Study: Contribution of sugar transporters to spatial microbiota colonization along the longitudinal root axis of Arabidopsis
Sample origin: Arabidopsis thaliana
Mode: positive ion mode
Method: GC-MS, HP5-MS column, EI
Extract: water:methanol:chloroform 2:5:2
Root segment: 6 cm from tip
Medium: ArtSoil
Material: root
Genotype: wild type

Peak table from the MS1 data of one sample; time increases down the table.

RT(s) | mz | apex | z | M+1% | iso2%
778 | 341.011 | 6.5e3 | 1 | 27 | 23
778 | 326.962 | 3.3e3 | - | - | -
778 | 217.103 | 1.2e4 | 1 | 23 | -
778 | 191.088 | 7.3e3 | 1 | 20 | -
778 | 157.067 | 3.4e3 | - | - | -
778 | 117.036 | 3.0e3 | - | - | -
780 | 155.079 | 5.3e3 | - | - | -
780 | 197.128 | 1.1e4 | 1 | 16 | -
780 | 212.151 | 5.4e3 | 1 | 18 | 4
780 | 204.095 | 3.3e3 | 1 | 17 | -
783 | 131.081 | 3.1e3 | - | - | -
784 | 127.024 | 3.2e3 | - | - | -
784 | 117.069 | 5.6e3 | - | - | -
785 | 103.053 | 4.6e3 | 1 | 15 | -
786 | 314.182 | 3.1e3 | - | - | -
787 | 126.030 | 1.2e4 | - | - | -
787 | 61.008 | 8.6e3 | - | - | -
787 | 98.014 | 4.6e3 | - | - | -
787 | 105.045 | 3.5e3 | - | - | -
787 | 141.052 | 3.2e3 | - | - | -
788 | 185.067 | 2.9e4 | - | - | -
788 | 63.022 | 2.9e4 | - | - | -
788 | 160.072 | 2.3e4 | 1 | 18 | 4
788 | 78.036 | 2.0e4 | - | - | -
788 | 142.051 | 1.9e4 | - | - | -
788 | 143.055 | 1.7e4 | - | - | -
788 | 62.014 | 1.7e4 | - | - | -
788 | 144.043 | 1.6e4 | - | - | -
788 | 114.036 | 1.6e4 | - | - | -
788 | 131.061 | 1.5e4 | - | - | -
788 | 88.025 | 1.4e4 | - | - | -
788 | 90.040 | 1.3e4 | - | - | -
788 | 159.064 | 1.3e4 | - | - | -
788 | 115.041 | 1.2e4 | - | - | -
788 | 145.049 | 1.2e4 | - | - | -
788 | 99.018 | 1.2e4 | - | - | -
788 | 140.046 | 1.2e4 | - | - | -
788 | 113.037 | 9.7e3 | - | - | -
788 | 93.038 | 7.5e3 | - | - | -
788 | 119.059 | 6.7e3 | - | - | -
788 | 65.036 | 6.1e3 | - | - | -
788 | 86.013 | 5.7e3 | - | - | -
788 | 151.039 | 3.2e3 | - | - | -
788 | 277.140 | 2.3e4 | 1 | 31 | 16
788 | 131.033 | 2.2e4 | 1 | 16 | -
788 | 243.117 | 2.1e4 | 1 | 24 | -
788 | 133.040 | 1.9e4 | - | - | -
788 | 333.156 | 1.2e4 | - | - | -
788 | 87.020 | 1.1e4 | - | - | -
788 | 64.022 | 9.2e3 | - | - | -
788 | 158.061 | 9.1e3 | - | - | -
788 | 229.102 | 9.1e3 | 1 | 27 | -
788 | 104.051 | 9.0e3 | - | - | -
788 | 221.081 | 7.9e3 | - | - | -
788 | 207.099 | 7.8e3 | - | - | -
788 | 306.141 | 6.9e3 | - | - | -
788 | 291.120 | 5.7e3 | - | - | -
788 | 334.155 | 5.6e3 | - | - | -
788 | 150.049 | 5.2e3 | - | - | -
788 | 134.043 | 4.4e3 | - | - | -
788 | 395.181 | 4.2e3 | 1 | 43 | 18
788 | 80.012 | 3.9e3 | - | - | -
788 | 132.043 | 3.3e3 | - | - | -
788 | 191.085 | 2.3e4 | 1 | 19 | 9
788 | 206.102 | 1.9e4 | - | - | -
788 | 203.087 | 1.3e4 | - | - | -
788 | 317.134 | 1.2e4 | 1 | 34 | -
788 | 422.205 | 8.5e3 | 1 | 36 | 21
788 | 305.133 | 4.1e3 | - | - | -
788 | 175.055 | 3.4e3 | - | - | -
788 | 72.037 | 3.2e3 | - | - | -
788 | 81.033 | 2.9e3 | - | - | -
789 | 175.109 | 6.2e3 | - | - | -
792 | 651.129 | 2.7e4 | 1 | 66 | 53
792 | 400.975 | 1.9e4 | 1 | 36 | 28
792 | 474.992 | 1.6e4 | 1 | 47 | 37
792 | 355.061 | 1.2e4 | 1 | 36 | 23
792 | 341.009 | 1.0e4 | 1 | 31 | 24
792 | 458.961 | 9.2e3 | 1 | 44 | 32
792 | 281.044 | 8.6e3 | 1 | 29 | 17
792 | 489.043 | 7.6e3 | 1 | 46 | 34
792 | 563.059 | 7.1e3 | 1 | 56 | 44
792 | 207.028 | 6.6e3 | - | - | -
792 | 429.078 | 4.6e3 | - | - | -
792 | 127.028 | 3.5e3 | - | - | -
793 | 217.101 | 5.3e3 | - | - | -
794 | 392.165 | 1.3e4 | 1 | 35 | 15
794 | 302.117 | 8.7e3 | 1 | 25 | 13
794 | 89.039 | 8.3e3 | - | - | -
794 | 276.102 | 3.0e3 | - | - | -
794 | 172.093 | 2.9e3 | - | - | -
794 | 103.053 | 2.9e3 | - | - | -
795 | 295.074 | 1.1e4 | 1 | 25 | 10
795 | 279.043 | 4.1e3 | 1 | 25 | -
796 | 305.134 | 4.2e3 | - | - | -
797 | 333.130 | 3.4e3 | - | - | -
797 | 189.071 | 3.3e3 | - | - | -
797 | 217.067 | 1.8e4 | 1 | 21 | -
797 | 117.033 | 6.1e3 | - | - | -
797 | 394.173 | 5.5e3 | 1 | 43 | 24
798 | 205.101 | 9.4e3 | 1 | 22 | 11
798 | 147.170 | 4.1e3 | - | - | -
798 | 117.068 | 9.1e3 | - | - | -
798 | 116.061 | 4.4e3 | - | - | -
802 | 349.159 | 3.2e3 | - | - | -
802 | 259.111 | 4.2e3 | - | - | -
802 | 69.028 | 3.3e3 | - | - | -
802 | 84.029 | 3.2e3 | - | - | -
803 | 100.056 | 2.0e4 | - | - | -
803 | 189.083 | 1.5e4 | - | - | -
803 | 341.122 | 1.1e4 | 1 | 31 | 17
803 | 186.097 | 9.9e3 | - | - | -
803 | 188.090 | 6.4e3 | - | - | -
803 | 100.020 | 6.4e3 | - | - | -
803 | 99.036 | 5.2e3 | - | - | -
803 | 190.083 | 3.4e3 | - | - | -
803 | 157.065 | 7.1e3 | - | - | -
803 | 133.035 | 5.4e3 | - | - | -
803 | 307.153 | 1.3e4 | 1 | 31 | 14
803 | 131.034 | 8.6e3 | - | - | -
803 | 319.150 | 7.4e3 | 1 | 34 | 16
803 | 305.136 | 4.6e3 | - | - | -
803 | 511.215 | 4.2e3 | 1 | 45 | 36
803 | 103.056 | 1.5e4 | - | - | -
803 | 205.105 | 1.1e4 | 1 | 22 | -
803 | 129.061 | 7.8e3 | - | - | -
803 | 117.036 | 6.5e3 | - | - | -
803 | 143.052 | 5.1e3 | - | - | -
803 | 277.143 | 3.9e3 | - | - | -
803 | 395.178 | 3.0e3 | - | - | -
804 | 394.178 | 6.8e3 | - | - | -
804 | 393.172 | 5.7e3 | - | - | -
804 | 221.084 | 5.5e3 | - | - | -
804 | 266.077 | 4.1e3 | 1 | 20 | -
804 | 299.069 | 2.4e4 | 1 | 25 | 15
804 | 357.110 | 2.4e4 | 1 | 28 | 14
804 | 445.142 | 6.3e3 | 1 | 35 | 19
804 | 370.116 | 5.0e3 | 1 | 26 | 16
804 | 211.000 | 4.2e3 | - | - | -
804 | 387.138 | 3.0e3 | 1 | 32 | -
805 | 315.099 | 8.5e3 | - | - | -
805 | 131.039 | 6.9e3 | - | - | -
805 | 130.066 | 4.3e3 | - | - | -
806 | 392.171 | 1.6e4 | - | - | -
806 | 302.121 | 1.3e4 | - | - | -
806 | 155.096 | 1.3e4 | - | - | -
806 | 245.147 | 7.7e3 | - | - | -
806 | 229.115 | 3.7e3 | - | - | -
806 | 139.068 | 3.4e3 | - | - | -
806 | 173.108 | 3.3e3 | - | - | -
806 | 276.105 | 4.7e3 | - | - | -
806 | 227.116 | 3.2e3 | - | - | -
807 | 303.123 | 3.9e3 | - | - | -
807 | 122.035 | 3.5e3 | - | - | -
807 | 185.057 | 3.3e3 | - | - | -
807 | 220.081 | 2.9e4 | - | - | -
807 | 345.134 | 2.8e4 | 1 | 29 | -
807 | 243.105 | 2.8e4 | - | - | -
807 | 163.062 | 2.5e4 | 1 | 20 | 12
807 | 318.145 | 2.4e4 | - | - | -
807 | 117.035 | 2.0e4 | 1 | 15 | 27
807 | 331.147 | 2.0e4 | - | - | -
807 | 103.056 | 1.8e4 | 1 | 10 | -
807 | 150.050 | 1.6e4 | - | - | -
807 | 159.065 | 1.5e4 | 1 | 18 | 16
807 | 319.135 | 1.5e4 | - | - | -
807 | 215.089 | 1.5e4 | 1 | 24 | -
807 | 360.157 | 1.4e4 | - | - | -
807 | 89.041 | 1.3e4 | 1 | 10 | -
807 | 151.036 | 1.3e4 | 1 | 15 | -
807 | 271.115 | 1.3e4 | - | - | -
807 | 101.040 | 1.1e4 | - | - | -
807 | 157.064 | 1.1e4 | 1 | 19 | -
807 | 177.074 | 1.0e4 | 1 | 18 | -
807 | 142.047 | 1.0e4 | - | - | -
807 | 246.105 | 1.0e4 | - | - | -
807 | 332.154 | 8.2e3 | - | - | -
807 | 111.027 | 8.2e3 | - | - | -
807 | 270.108 | 7.8e3 | - | - | -
807 | 72.038 | 7.7e3 | - | - | -
807 | 362.144 | 7.5e3 | 1 | 29 | 13
807 | 127.053 | 7.4e3 | - | - | -
807 | 61.011 | 7.2e3 | - | - | -
807 | 175.060 | 6.8e3 | - | - | -
807 | 118.998 | 6.2e3 | - | - | -
807 | 320.139 | 6.1e3 | - | - | -
807 | 242.112 | 5.9e3 | - | - | -
807 | 227.094 | 5.7e3 | - | - | -
807 | 361.158 | 5.7e3 | - | - | -
807 | 144.051 | 5.5e3 | - | - | -
807 | 127.022 | 5.5e3 | - | - | -
807 | 145.054 | 4.6e3 | - | - | -
807 | 379.161 | 4.5e3 | 1 | 38 | 19
807 | 333.148 | 4.3e3 | - | - | -
807 | 125.042 | 4.2e3 | - | - | -
807 | 272.114 | 4.2e3 | - | - | -
807 | 109.032 | 4.1e3 | - | - | -
807 | 190.078 | 4.0e3 | - | - | -
807 | 247.102 | 3.8e3 | - | - | -
807 | 95.046 | 3.5e3 | - | - | -
807 | 167.054 | 3.4e3 | - | - | -
807 | 83.027 | 3.1e3 | - | - | -
807 | 65.038 | 3.0e3 | - | - | -
807 | 139.058 | 2.9e3 | - | - | -
807 | 317.139 | 2.6e4 | - | - | -
807 | 113.041 | 2.5e4 | 1 | 14 | 15
807 | 221.082 | 2.2e4 | 1 | 23 | 13
807 | 231.087 | 1.9e4 | - | - | -
807 | 204.095 | 1.6e4 | - | - | -
807 | 255.086 | 1.6e4 | 1 | 28 | -
807 | 435.184 | 1.6e4 | 1 | 41 | 21
807 | 155.055 | 1.5e4 | - | - | -
807 | 189.077 | 1.5e4 | - | - | -
807 | 291.123 | 1.3e4 | 1 | 32 | 19
807 | 205.098 | 1.2e4 | - | - | -
807 | 81.034 | 1.2e4 | 1 | 10 | -
807 | 347.144 | 1.1e4 | 1 | 34 | 13
807 | 75.103 | 1.0e4 | 1 | 7 | -
807 | 99.027 | 1.0e4 | - | - | -
807 | 207.033 | 9.8e3 | 1 | 20 | -
807 | 105.033 | 9.1e3 | - | - | -
807 | 244.108 | 8.7e3 | - | - | -
807 | 230.107 | 8.3e3 | - | - | -
807 | 115.010 | 6.3e3 | - | - | -
807 | 103.015 | 5.8e3 | - | - | -
807 | 141.066 | 5.3e3 | - | - | -
807 | 183.048 | 5.3e3 | - | - | -
807 | 239.056 | 5.2e3 | 1 | 25 | -
807 | 69.030 | 4.9e3 | - | - | -
807 | 91.054 | 4.9e3 | - | - | -
807 | 128.059 | 4.6e3 | - | - | -
807 | 85.045 | 3.9e3 | - | - | -
807 | 405.172 | 3.4e3 | 1 | 39 | -
807 | 218.386 | 3.4e3 | - | - | -
807 | 201.072 | 3.2e3 | - | - | -
807 | 67.054 | 3.1e3 | - | - | -
808 | 309.133 | 4.6e3 | 1 | 25 | -
810 | 333.134 | 4.3e3 | 1 | 29 | 15
810 | 219.087 | 3.2e3 | - | - | -
810 | 292.131 | 2.0e4 | 1 | 33 | 14
810 | 117.039 | 3.0e3 | - | - | -
812 | 127.025 | 3.0e3 | - | - | -
813 | 295.079 | 2.3e4 | 1 | 24 | 10
813 | 129.039 | 7.2e3 | - | - | -
813 | 251.089 | 5.5e3 | - | - | -
813 | 103.016 | 5.0e3 | - | - | -
813 | 201.128 | 4.8e3 | 1 | 22 | -
813 | 204.097 | 4.4e3 | - | - | -
814 | 317.156 | 1.0e4 | 1 | 33 | -
814 | 117.035 | 4.9e3 | - | - | -
814 | 133.013 | 4.1e3 | - | - | -
814 | 117.069 | 3.3e3 | - | - | -
814 | 356.112 | 3.4e3 | - | - | -
815 | 299.069 | 1.1e4 | 1 | 26 | 15
815 | 219.075 | 3.3e3 | - | - | -
817 | 276.087 | 6.6e3 | 1 | 19 | 11
817 | 219.078 | 3.2e3 | - | - | -
817 | 292.131 | 6.5e3 | 1 | 32 | 14
819 | 171.074 | 4.9e3 | - | - | -
820 | 257.100 | 3.8e3 | - | - | -
823 | 133.049 | 3.4e3 | - | - | -
823 | 392.170 | 9.3e3 | 1 | 35 | 19
823 | 89.041 | 4.9e3 | - | - | -
823 | 133.014 | 3.9e3 | - | - | -
823 | 302.121 | 8.8e3 | 1 | 29 | 15
824 | 189.075 | 4.2e3 | 1 | 17 | -
824 | 276.106 | 3.2e3 | - | - | -
825 | 204.098 | 1.9e4 | 1 | 22 | 12
826 | 210.027 | 3.2e3 | - | - | -
826 | 208.032 | 2.9e4 | - | - | -
826 | 265.021 | 2.6e4 | 1 | 29 | -
826 | 413.053 | 2.5e4 | 1 | 41 | -
826 | 131.035 | 2.5e4 | 1 | 13 | -
826 | 267.999 | 2.5e4 | - | - | -
826 | 384.954 | 2.4e4 | 1 | 35 | 34
826 | 489.051 | 2.4e4 | 1 | 48 | 38
826 | 209.027 | 2.3e4 | - | - | -
826 | 248.987 | 2.2e4 | 1 | 24 | -
826 | 133.047 | 1.9e4 | - | - | -
826 | 339.034 | 1.9e4 | 1 | 36 | -
826 | 268.994 | 1.8e4 | - | - | -
826 | 205.053 | 1.6e4 | 1 | 23 | -
826 | 359.052 | 1.4e4 | - | - | -
826 | 399.009 | 1.4e4 | 1 | 39 | -
826 | 279.068 | 1.3e4 | 1 | 32 | -
826 | 131.066 | 1.3e4 | - | - | -
826 | 191.016 | 1.3e4 | 1 | 24 | 39
826 | 327.970 | 1.3e4 | - | - | -
826 | 651.139 | 1.2e4 | 1 | 65 | 53
826 | 444.949 | 1.2e4 | 1 | 42 | 33
826 | 145.085 | 1.0e4 | - | - | -
826 | 345.011 | 1.0e4 | 1 | 20 | -
826 | 442.941 | 1.0e4 | - | - | -
826 | 250.980 | 1.0e4 | - | - | -
826 | 117.020 | 1.0e4 | - | - | -
826 | 225.045 | 9.9e3 | - | - | -
826 | 382.974 | 9.4e3 | 1 | 42 | -
826 | 473.017 | 9.3e3 | 1 | 49 | -
826 | 328.964 | 7.7e3 | 1 | 23 | -
826 | 563.068 | 7.5e3 | 1 | 53 | 44
826 | 323.004 | 7.1e3 | - | - | -
826 | 310.969 | 6.9e3 | 1 | 23 | -
826 | 189.023 | 6.8e3 | - | - | -
826 | 456.988 | 6.2e3 | 1 | 43 | -
826 | 150.053 | 5.8e3 | - | - | -
826 | 191.085 | 5.2e3 | - | - | -
826 | 443.941 | 4.9e3 | - | - | -
826 | 531.006 | 4.9e3 | 1 | 53 | 41
826 | 87.061 | 4.6e3 | - | - | -
826 | 397.021 | 4.4e3 | - | - | -
826 | 462.963 | 4.4e3 | 1 | 28 | -
826 | 478.995 | 4.3e3 | 1 | 28 | -
826 | 269.991 | 3.9e3 | - | - | -
826 | 360.047 | 3.7e3 | - | - | -
826 | 134.047 | 3.6e3 | - | - | -
826 | 285.024 | 3.6e3 | - | - | -
826 | 263.036 | 3.6e3 | 1 | 28 | -
826 | 440.959 | 3.5e3 | - | - | -
826 | 514.975 | 3.4e3 | 1 | 53 | -
826 | 426.911 | 3.3e3 | - | - | -
826 | 312.954 | 3.1e3 | 1 | 30 | -
826 | 547.036 | 3.0e3 | - | - | -
826 | 299.067 | 3.0e3 | 1 | 31 | -
826 | 370.937 | 3.0e3 | - | - | -
826 | 247.007 | 3.0e3 | - | - | -
826 | 151.044 | 3.4e3 | - | - | -
826 | 127.024 | 3.2e3 | - | - | -
829 | 219.077 | 4.4e3 | - | - | -
829 | 392.169 | 3.0e3 | 1 | 35 | 21
831 | 204.097 | 1.7e4 | 1 | 25 | 9
831 | 191.089 | 1.2e4 | 1 | 23 | 9
831 | 218.081 | 9.8e3 | - | - | -
832 | 130.065 | 3.0e3 | - | - | -
832 | 292.129 | 7.4e3 | - | - | -
833 | 117.069 | 5.9e3 | - | - | -
833 | 303.121 | 1.4e4 | 1 | 31 | -
833 | 229.104 | 1.0e4 | - | - | -
833 | 72.039 | 6.9e3 | - | - | -
833 | 232.091 | 6.8e3 | - | - | -
833 | 163.093 | 6.8e3 | 1 | 15 | -
833 | 117.031 | 5.3e3 | - | - | -
833 | 115.055 | 4.8e3 | - | - | -
833 | 331.114 | 4.3e3 | - | - | -
833 | 130.069 | 4.0e3 | - | - | -
833 | 287.049 | 3.7e3 | - | - | -
833 | 134.035 | 3.5e3 | - | - | -
833 | 233.090 | 3.1e3 | - | - | -
833 | 221.081 | 2.8e4 | 1 | 26 | 13
833 | 131.034 | 2.2e4 | 1 | 16 | -
833 | 133.013 | 2.1e4 | - | - | -
833 | 129.070 | 1.9e4 | - | - | -
833 | 133.044 | 1.8e4 | - | - | -
833 | 285.057 | 1.6e4 | 1 | 26 | -
833 | 67.017 | 1.5e4 | 1 | 7 | -
833 | 231.086 | 1.4e4 | - | - | -
833 | 143.050 | 1.3e4 | 1 | 16 | 12
833 | 229.103 | 1.0e4 | - | - | -
833 | 301.088 | 1.0e4 | - | - | -
833 | 185.056 | 9.0e3 | - | - | -
833 | 319.148 | 8.8e3 | 1 | 30 | 17
833 | 207.031 | 8.1e3 | 1 | 25 | -
833 | 150.049 | 7.0e3 | - | - | -
833 | 437.162 | 6.6e3 | 1 | 32 | 20
833 | 245.098 | 6.2e3 | 1 | 28 | -
833 | 99.026 | 5.9e3 | - | - | -
833 | 151.038 | 5.1e3 | 1 | 17 | -
833 | 189.074 | 4.6e3 | - | - | -
833 | 141.036 | 4.0e3 | - | - | -
833 | 157.059 | 3.8e3 | - | - | -
833 | 421.164 | 3.7e3 | 1 | 39 | -
833 | 111.008 | 3.7e3 | - | - | -
833 | 287.044 | 3.2e3 | - | - | -
833 | 201.057 | 3.1e3 | 1 | 22 | -
833 | 155.056 | 3.0e3 | - | - | -
833 | 451.206 | 2.9e3 | - | - | -
833 | 213.028 | 8.3e3 | - | - | -
833 | 215.064 | 6.1e3 | - | - | -
833 | 230.105 | 3.1e3 | - | - | -
834 | 105.031 | 3.3e3 | - | - | -
835 | 66.020 | 4.7e3 | - | - | -
837 | 117.035 | 2.2e4 | 1 | 12 | -
837 | 285.219 | 1.3e4 | 1 | 22 | -
837 | 129.037 | 9.7e3 | - | - | -
837 | 204.095 | 5.3e3 | - | - | -
837 | 286.220 | 3.2e3 | - | - | -
838 | 258.219 | 6.1e3 | 1 | 24 | -
838 | 174.109 | 4.1e3 | - | - | -
838 | 133.013 | 4.5e3 | - | - | -
839 | 103.054 | 4.1e3 | - | - | -
839 | 224.150 | 3.0e3 | 1 | 22 | -
839 | 209.128 | 3.0e3 | - | - | -
839 | 191.088 | 1.0e4 | - | - | -
839 | 118.074 | 6.5e3 | - | - | -
839 | 133.047 | 3.9e3 | - | - | -
839 | 392.166 | 3.6e3 | 1 | 43 | 22
839 | 130.062 | 3.0e3 | - | - | -
839 | 218.102 | 1.5e4 | - | - | -
839 | 117.069 | 1.5e4 | - | - | -
839 | 219.103 | 6.5e3 | - | - | -
839 | 203.088 | 4.1e3 | - | - | -
